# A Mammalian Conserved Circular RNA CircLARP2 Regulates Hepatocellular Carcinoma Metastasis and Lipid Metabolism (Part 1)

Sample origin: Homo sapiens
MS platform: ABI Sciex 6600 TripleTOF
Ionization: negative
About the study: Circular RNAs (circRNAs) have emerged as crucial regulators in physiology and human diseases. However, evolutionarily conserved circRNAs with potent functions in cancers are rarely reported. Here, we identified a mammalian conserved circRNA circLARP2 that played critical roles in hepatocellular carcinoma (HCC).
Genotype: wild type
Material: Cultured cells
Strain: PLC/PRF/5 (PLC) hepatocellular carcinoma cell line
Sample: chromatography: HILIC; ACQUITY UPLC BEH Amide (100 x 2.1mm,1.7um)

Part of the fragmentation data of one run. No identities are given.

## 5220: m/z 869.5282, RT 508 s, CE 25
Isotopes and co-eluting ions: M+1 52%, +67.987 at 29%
BIG PEAKS, 50-100%: 112.9850
SMALL PEAKS, 0-10%: 180.9725	673.5343

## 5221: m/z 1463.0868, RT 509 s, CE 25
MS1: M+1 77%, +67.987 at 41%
BIG PEAKS, 50-100%: 673.5316
SMALL PEAKS, 0-10%: 168.0434	253.2180	714.5107

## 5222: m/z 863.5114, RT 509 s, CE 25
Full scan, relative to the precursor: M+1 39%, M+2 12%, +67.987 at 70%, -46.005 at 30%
BIG PEAKS, 50-100%: 174.9559
MID-SIZE PEAKS, 10-50%: 146.9606
SMALL PEAKS, 0-10%: 118.9655	523.3998

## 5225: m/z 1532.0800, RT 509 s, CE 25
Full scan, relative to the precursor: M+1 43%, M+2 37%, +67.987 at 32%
BIG PEAKS, 50-100%: 112.9851
MID-SIZE PEAKS, 10-50%: 673.5321	674.5386
SMALL PEAKS, 0-10%: 92.2593	143.3334	145.9786	161.5711	295.3080	396.9111	1037.7136

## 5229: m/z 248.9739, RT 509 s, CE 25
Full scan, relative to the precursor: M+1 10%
BIG PEAKS, 50-100%: 248.9740
SMALL PEAKS, 0-10%: 112.9847	129.8723	180.9109

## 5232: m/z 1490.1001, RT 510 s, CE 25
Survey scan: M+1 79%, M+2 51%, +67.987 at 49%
BIG PEAKS, 50-100%: 112.9850	673.5300	674.5338
SMALL PEAKS, 0-10%: 115.0304	168.0426	187.0664	215.0854	253.2192	279.2338	552.1359	583.9897	584.3677	588.6847	672.4338	740.5338

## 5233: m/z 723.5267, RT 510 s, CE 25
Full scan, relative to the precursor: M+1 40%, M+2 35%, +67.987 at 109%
BIG PEAKS, 50-100%: 673.5307
MID-SIZE PEAKS, 10-50%: 168.0427	227.2016
SMALL PEAKS, 0-10%: 78.9581	255.2319	301.9025

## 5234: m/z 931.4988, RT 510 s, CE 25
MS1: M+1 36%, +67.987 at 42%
BIG PEAKS, 50-100%: 174.9559
MID-SIZE PEAKS, 10-50%: 146.9613	242.9461
SMALL PEAKS, 0-10%: 146.1662	161.0004	465.1048	541.7139	637.6932

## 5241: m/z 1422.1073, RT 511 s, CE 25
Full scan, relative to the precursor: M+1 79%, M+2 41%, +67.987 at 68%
BIG PEAKS, 50-100%: 673.5317
SMALL PEAKS, 0-10%: 168.0434

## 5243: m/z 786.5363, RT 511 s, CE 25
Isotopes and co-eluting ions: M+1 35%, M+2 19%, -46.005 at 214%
BIG PEAKS, 50-100%: 279.2338	327.2346	726.5064
MID-SIZE PEAKS, 10-50%: 78.9582	96.9593	96.9691	227.2034	241.2182	251.2026	267.2342	277.2187	283.2453	291.2338	303.2344	476.2804
SMALL PEAKS, 0-10%: 83.9230	257.2990	265.2199	268.1327	281.2503	295.7919	528.0941

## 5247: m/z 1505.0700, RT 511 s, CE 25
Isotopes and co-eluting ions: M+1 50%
BIG PEAKS, 50-100%: 112.9847	253.2181	714.5098
MID-SIZE PEAKS, 10-50%: 115.7526	119.9304	205.8147	247.9309	279.2309	288.4942

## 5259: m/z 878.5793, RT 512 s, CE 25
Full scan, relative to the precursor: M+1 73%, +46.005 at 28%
BIG PEAKS, 50-100%: 281.2492
MID-SIZE PEAKS, 10-50%: 112.9852	125.0966	171.1024	174.9556	199.1338	201.1137	267.9696	345.2438	607.1109
SMALL PEAKS, 0-10%: 82.8855	104.0599	122.9494	140.0662	405.3364	548.9205

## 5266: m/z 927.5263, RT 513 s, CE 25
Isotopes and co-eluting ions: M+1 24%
BIG PEAKS, 50-100%: 859.5345
MID-SIZE PEAKS, 10-50%: 102.9557	171.0058	203.8334	281.2495	301.9486	560.5490

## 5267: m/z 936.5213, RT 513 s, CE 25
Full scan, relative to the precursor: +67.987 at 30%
BIG PEAKS, 50-100%: 112.9849
MID-SIZE PEAKS, 10-50%: 180.9734
SMALL PEAKS, 0-10%: 152.8406	760.2141

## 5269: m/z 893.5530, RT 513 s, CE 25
BIG PEAKS, 50-100%: 112.9847	847.6002	893.5600
MID-SIZE PEAKS, 10-50%: 89.0237	101.0237	143.0348	179.0563	216.0561	241.0133	283.2425	327.2357	403.2629	606.3606
SMALL PEAKS, 0-10%: 77.0789	113.0240	259.8768	315.9729	332.9763	685.5577

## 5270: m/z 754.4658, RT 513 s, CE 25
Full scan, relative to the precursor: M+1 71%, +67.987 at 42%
BIG PEAKS, 50-100%: 253.2181
MID-SIZE PEAKS, 10-50%: 686.4802	754.4656
SMALL PEAKS, 0-10%: 255.2317	450.2664

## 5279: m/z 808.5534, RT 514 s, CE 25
BIG PEAKS, 50-100%: 152.9954	255.2334	281.2494	327.2346	417.2427	721.4825
MID-SIZE PEAKS, 10-50%: 78.9582	283.2446	303.2343	329.2518	391.2280	435.2532	438.3009	748.5303
SMALL PEAKS, 0-10%: 89.8626	96.9687	279.2349	301.9059	409.2377	439.2273	563.4075	568.1119

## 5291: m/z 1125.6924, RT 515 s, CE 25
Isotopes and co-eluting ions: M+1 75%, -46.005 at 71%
BIG PEAKS, 50-100%: 1079.6827
MID-SIZE PEAKS, 10-50%: 96.8751	152.0694	161.0460	167.0402	316.7040	493.5296	641.2357

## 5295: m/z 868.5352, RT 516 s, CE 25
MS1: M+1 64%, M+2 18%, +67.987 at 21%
BIG PEAKS, 50-100%: 112.9849
SMALL PEAKS, 0-10%: 301.9488

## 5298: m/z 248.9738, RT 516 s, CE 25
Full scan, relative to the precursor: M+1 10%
BIG PEAKS, 50-100%: 248.9740
SMALL PEAKS, 0-10%: 109.0877	112.9850	197.2287

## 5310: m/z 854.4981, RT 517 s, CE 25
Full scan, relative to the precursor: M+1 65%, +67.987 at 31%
BIG PEAKS, 50-100%: 279.2345	327.2344
MID-SIZE PEAKS, 10-50%: 155.1215	283.2441	301.9452	345.2460	458.4158	466.3326	476.2782	657.9910	786.5101	794.5735

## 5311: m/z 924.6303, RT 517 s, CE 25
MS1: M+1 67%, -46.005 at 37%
BIG PEAKS, 50-100%: 89.0238	101.0238	161.0445	179.0559	878.6212
MID-SIZE PEAKS, 10-50%: 111.8706	113.0242	143.0344	159.0202	331.6742

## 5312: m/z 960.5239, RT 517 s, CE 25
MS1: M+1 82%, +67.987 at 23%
BIG PEAKS, 50-100%: 112.9850
SMALL PEAKS, 0-10%: 180.9723	392.8497

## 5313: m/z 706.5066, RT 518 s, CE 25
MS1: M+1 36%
BIG PEAKS, 50-100%: 199.1700	227.2025	255.2339	646.4840
MID-SIZE PEAKS, 10-50%: 78.9581	138.1845	168.0425	211.1195	219.1690	301.2203

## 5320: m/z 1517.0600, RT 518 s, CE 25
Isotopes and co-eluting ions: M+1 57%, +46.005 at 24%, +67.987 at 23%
BIG PEAKS, 50-100%: 253.2196	303.2352
MID-SIZE PEAKS, 10-50%: 109.9739	111.4071	127.7601	136.9160	227.2035	230.0347	233.7235	241.2181	301.2207	301.8969	304.2370	344.3960	643.4701	676.4996	677.4987	736.5079	764.5306	765.5238	1177.5239	1378.8890

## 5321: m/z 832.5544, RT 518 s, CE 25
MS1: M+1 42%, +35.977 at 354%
BIG PEAKS, 50-100%: 281.2496	327.2357
MID-SIZE PEAKS, 10-50%: 76.8789	102.9561	130.0280	152.9965	241.0141	283.2447	301.9042	391.2176	417.2428	462.3011	745.4908	764.5305	772.5381

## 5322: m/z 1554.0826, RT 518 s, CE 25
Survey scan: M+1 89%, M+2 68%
BIG PEAKS, 50-100%: 253.2170	255.2338	301.2185	714.5103	764.5323
MID-SIZE PEAKS, 10-50%: 79.1934	100.5516	106.8891	146.9140	251.2044	288.3871	442.5346	539.9198	654.4175

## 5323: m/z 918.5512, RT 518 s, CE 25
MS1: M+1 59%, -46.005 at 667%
BIG PEAKS, 50-100%: 112.9848
MID-SIZE PEAKS, 10-50%: 168.1076	475.9392
SMALL PEAKS, 0-10%: 82.3105

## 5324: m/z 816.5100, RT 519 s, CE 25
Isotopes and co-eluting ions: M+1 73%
BIG PEAKS, 50-100%: 112.9850	279.2346	401.2494
MID-SIZE PEAKS, 10-50%: 211.2508	218.2682	253.2190	255.2339	298.0023	301.2201	301.8994	303.2353	329.2496	360.9315	383.1784	447.3181	493.1077	534.2189	546.6671	646.4468	729.4931	766.5358

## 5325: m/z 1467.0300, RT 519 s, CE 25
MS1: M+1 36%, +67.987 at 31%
BIG PEAKS, 50-100%: 253.2183
MID-SIZE PEAKS, 10-50%: 254.2224	303.2348	686.4791	687.4899
SMALL PEAKS, 0-10%: 100.0450	167.9068	397.2249	980.7679	1424.9119

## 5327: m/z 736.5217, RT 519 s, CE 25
BIG PEAKS, 50-100%: 303.2339
MID-SIZE PEAKS, 10-50%: 227.2021	241.2177	253.2180	676.4955
SMALL PEAKS, 0-10%: 259.2436	450.2654

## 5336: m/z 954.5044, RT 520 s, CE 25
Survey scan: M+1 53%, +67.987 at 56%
BIG PEAKS, 50-100%: 174.9559
MID-SIZE PEAKS, 10-50%: 146.9609
SMALL PEAKS, 0-10%: 215.9453	395.4371	580.2274	886.5541	907.1482

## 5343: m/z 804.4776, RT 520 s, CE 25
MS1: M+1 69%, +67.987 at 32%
BIG PEAKS, 50-100%: 303.2342
MID-SIZE PEAKS, 10-50%: 112.9848	253.2183	281.2488	450.2625	736.4955
SMALL PEAKS, 0-10%: 140.0115	255.2336	259.2438	301.9083	744.5598

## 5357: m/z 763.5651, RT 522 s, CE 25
BIG PEAKS, 50-100%: 253.2181	703.5278
MID-SIZE PEAKS, 10-50%: 168.0429	227.2020	228.2057	241.2179	242.2213	254.2216	267.2339	268.2373
SMALL PEAKS, 0-10%: 78.9582	329.2505	330.2540

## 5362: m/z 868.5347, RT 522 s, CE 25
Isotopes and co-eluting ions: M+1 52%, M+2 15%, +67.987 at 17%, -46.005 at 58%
BIG PEAKS, 50-100%: 112.9849
SMALL PEAKS, 0-10%: 301.9472

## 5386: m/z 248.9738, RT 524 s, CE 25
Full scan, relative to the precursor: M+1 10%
BIG PEAKS, 50-100%: 248.9740
SMALL PEAKS, 0-10%: 112.9850	162.9417

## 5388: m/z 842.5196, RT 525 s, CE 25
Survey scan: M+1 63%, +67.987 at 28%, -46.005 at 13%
BIG PEAKS, 50-100%: 112.9850
SMALL PEAKS, 0-10%: 115.9601	198.2068	281.2486	301.2187	376.1930	499.9051	500.0826	521.7311

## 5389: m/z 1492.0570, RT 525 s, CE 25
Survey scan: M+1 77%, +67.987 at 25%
BIG PEAKS, 50-100%: 253.2177
MID-SIZE PEAKS, 10-50%: 241.2183	251.2032	267.8050	281.2492	301.9002	303.2353	702.5136	714.5099	736.4935	1448.1740
SMALL PEAKS, 0-10%: 227.2027

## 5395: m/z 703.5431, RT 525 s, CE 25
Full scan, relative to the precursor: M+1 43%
BIG PEAKS, 50-100%: 168.0428	703.5396
MID-SIZE PEAKS, 10-50%: 78.9582	227.2020	241.2179	242.2214	253.2180	254.2215	267.2339	268.2373
SMALL PEAKS, 0-10%: 228.2054

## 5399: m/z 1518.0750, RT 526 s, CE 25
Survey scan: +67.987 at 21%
BIG PEAKS, 50-100%: 253.2186	702.5133	740.5295
MID-SIZE PEAKS, 10-50%: 223.9303	227.2018	241.2182	255.2336	267.2338	277.2182	279.2337	390.2054	445.4969	892.6492	894.3766	956.2354	1380.6600
SMALL PEAKS, 0-10%: 134.0316

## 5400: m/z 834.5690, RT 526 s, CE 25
BIG PEAKS, 50-100%: 152.9954	241.0117	255.2339	279.2341	280.2378	281.2495	327.2347	417.2421	747.4990	774.5471
MID-SIZE PEAKS, 10-50%: 78.9584	256.2379	259.0241	283.2459	329.2515	391.2283	392.2326	401.7831	403.3206	464.3203	762.0207

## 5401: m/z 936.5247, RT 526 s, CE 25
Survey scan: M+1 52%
BIG PEAKS, 50-100%: 112.9849
MID-SIZE PEAKS, 10-50%: 180.9723	230.9184	241.0126	289.8741	555.8897	794.4252
SMALL PEAKS, 0-10%: 134.1170	308.2871

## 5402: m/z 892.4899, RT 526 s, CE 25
BIG PEAKS, 50-100%: 112.9851	174.9561
MID-SIZE PEAKS, 10-50%: 146.9604
SMALL PEAKS, 0-10%: 94.8762	213.9935	217.8984	424.0015

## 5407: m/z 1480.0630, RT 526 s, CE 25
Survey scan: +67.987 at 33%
BIG PEAKS, 50-100%: 253.2184	702.5105
MID-SIZE PEAKS, 10-50%: 227.2019	241.2171	267.2328	329.2481	703.5441	762.5266
SMALL PEAKS, 0-10%: 279.7418	598.5011	678.1974	703.7908	1017.7421	1379.1630

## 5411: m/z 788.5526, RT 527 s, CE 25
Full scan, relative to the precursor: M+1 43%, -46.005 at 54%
BIG PEAKS, 50-100%: 253.2179	267.2339	728.5289
MID-SIZE PEAKS, 10-50%: 241.2182	279.2338	327.2348	328.2381
SMALL PEAKS, 0-10%: 91.1291	105.1264	148.1164	209.0738	239.2026	280.2373	281.2443	283.2445	289.2152	299.7963	334.1425	387.4683	478.2939	523.0384

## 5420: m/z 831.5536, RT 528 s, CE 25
BIG PEAKS, 50-100%: 112.9849
SMALL PEAKS, 0-10%: 703.5374

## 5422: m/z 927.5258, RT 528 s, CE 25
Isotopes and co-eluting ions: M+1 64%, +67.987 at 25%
BIG PEAKS, 50-100%: 859.5344
MID-SIZE PEAKS, 10-50%: 241.0128	255.2338	303.2349	305.2495	526.1784	867.5761
SMALL PEAKS, 0-10%: 232.1003

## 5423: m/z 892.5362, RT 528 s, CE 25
BIG PEAKS, 50-100%: 112.9851	174.9558
MID-SIZE PEAKS, 10-50%: 146.9611
SMALL PEAKS, 0-10%: 116.0266	289.7439	569.2781	853.4108	860.2106

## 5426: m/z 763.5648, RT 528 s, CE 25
BIG PEAKS, 50-100%: 703.5355
MID-SIZE PEAKS, 10-50%: 168.0429	241.2182	242.2213	253.2181	254.2215	267.2338
SMALL PEAKS, 0-10%: 78.9582	227.2028	239.2029	268.2370

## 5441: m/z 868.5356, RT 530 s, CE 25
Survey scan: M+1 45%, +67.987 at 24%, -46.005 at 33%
BIG PEAKS, 50-100%: 112.9849
SMALL PEAKS, 0-10%: 301.9044

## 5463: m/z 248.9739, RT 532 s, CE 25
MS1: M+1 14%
BIG PEAKS, 50-100%: 248.9739
SMALL PEAKS, 0-10%: 112.9850

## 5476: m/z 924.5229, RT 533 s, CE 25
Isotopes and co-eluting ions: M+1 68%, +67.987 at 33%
BIG PEAKS, 50-100%: 112.9849
MID-SIZE PEAKS, 10-50%: 101.0239	180.9733	878.6149
SMALL PEAKS, 0-10%: 93.8888	116.9681	161.0458	176.9958	179.0570	283.7594	305.8822	352.1133	759.3087

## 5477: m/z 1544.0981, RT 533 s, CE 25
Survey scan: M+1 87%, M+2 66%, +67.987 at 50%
BIG PEAKS, 50-100%: 253.2180	267.2332
MID-SIZE PEAKS, 10-50%: 88.6009	148.1874	277.2196	279.2342	281.2497	402.1735	654.3723	728.5298	740.5317	766.5322

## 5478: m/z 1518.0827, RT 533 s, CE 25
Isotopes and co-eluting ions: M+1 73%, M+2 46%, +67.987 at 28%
BIG PEAKS, 50-100%: 253.2169	281.2499
MID-SIZE PEAKS, 10-50%: 76.4688	123.3544	255.1658	255.2349	267.2350	277.2199	279.2344	282.2539	301.9470	331.5590	407.5268	575.7064	702.5059	740.5331	774.5416	958.1353

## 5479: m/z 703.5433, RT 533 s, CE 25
BIG PEAKS, 50-100%: 241.2177	253.2180	254.2215
MID-SIZE PEAKS, 10-50%: 78.9583	168.0428	227.2023	239.2022	240.2054	242.2215	255.2338	256.2363	267.2335
SMALL PEAKS, 0-10%: 228.2058	268.2365	467.3017

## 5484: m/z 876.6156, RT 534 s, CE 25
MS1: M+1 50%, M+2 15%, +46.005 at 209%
BIG PEAKS, 50-100%: 89.0236	101.0237	161.0454	179.0558	876.6101
MID-SIZE PEAKS, 10-50%: 97.0287	113.0239	119.0346	143.0348	221.0667	253.2178	271.2283	303.2350	305.2502	329.2497	355.2658	534.4911	552.5026	696.5474	714.5560	816.5547
SMALL PEAKS, 0-10%: 131.0344

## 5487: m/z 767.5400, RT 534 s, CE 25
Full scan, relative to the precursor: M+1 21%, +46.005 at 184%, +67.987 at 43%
BIG PEAKS, 50-100%: 277.2181	278.2218	281.2498	282.2534	305.2495
MID-SIZE PEAKS, 10-50%: 168.0429	253.2186	254.2204	279.2341	280.2379	306.2523	767.5428
SMALL PEAKS, 0-10%: 171.1955	199.8621	224.0702	301.9011	372.1679	376.2346

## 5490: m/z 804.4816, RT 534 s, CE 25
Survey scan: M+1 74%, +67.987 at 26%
BIG PEAKS, 50-100%: 255.2339	301.2186
MID-SIZE PEAKS, 10-50%: 257.2283	281.2499	736.4943	744.5564
SMALL PEAKS, 0-10%: 90.0304	112.9847	122.0770	135.1491	192.0027	253.2188	303.2343	452.2732

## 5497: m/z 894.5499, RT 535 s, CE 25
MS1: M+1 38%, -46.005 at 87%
BIG PEAKS, 50-100%: 112.9850
SMALL PEAKS, 0-10%: 131.0059	338.9621	394.7554

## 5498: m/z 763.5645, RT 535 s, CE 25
BIG PEAKS, 50-100%: 253.2180	254.2216	703.5189
MID-SIZE PEAKS, 10-50%: 168.0427	239.2022	240.2056	241.2179	242.2212	255.2333	267.2342	268.2372	279.2342	303.2341	304.2372
SMALL PEAKS, 0-10%: 227.2016	228.2056	256.2372	280.2380	467.3004

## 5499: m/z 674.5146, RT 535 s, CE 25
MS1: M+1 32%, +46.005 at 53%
BIG PEAKS, 50-100%: 225.1864	253.2181	281.2495	674.5211
MID-SIZE PEAKS, 10-50%: 168.0440	227.2025
SMALL PEAKS, 0-10%: 78.9585	241.2176	253.2467	267.2329	410.2703	438.2998

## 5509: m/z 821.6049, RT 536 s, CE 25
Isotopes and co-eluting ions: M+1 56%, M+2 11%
BIG PEAKS, 50-100%: 255.2338
MID-SIZE PEAKS, 10-50%: 761.5837
SMALL PEAKS, 0-10%: 327.2342	328.2358

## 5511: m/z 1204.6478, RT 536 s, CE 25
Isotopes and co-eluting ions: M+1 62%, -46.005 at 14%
BIG PEAKS, 50-100%: 112.9848
MID-SIZE PEAKS, 10-50%: 89.0235	98.0567	100.9262	113.0242	161.0457	172.8185	179.0569	295.0675	494.9721	826.3660	1022.6677	1093.5844
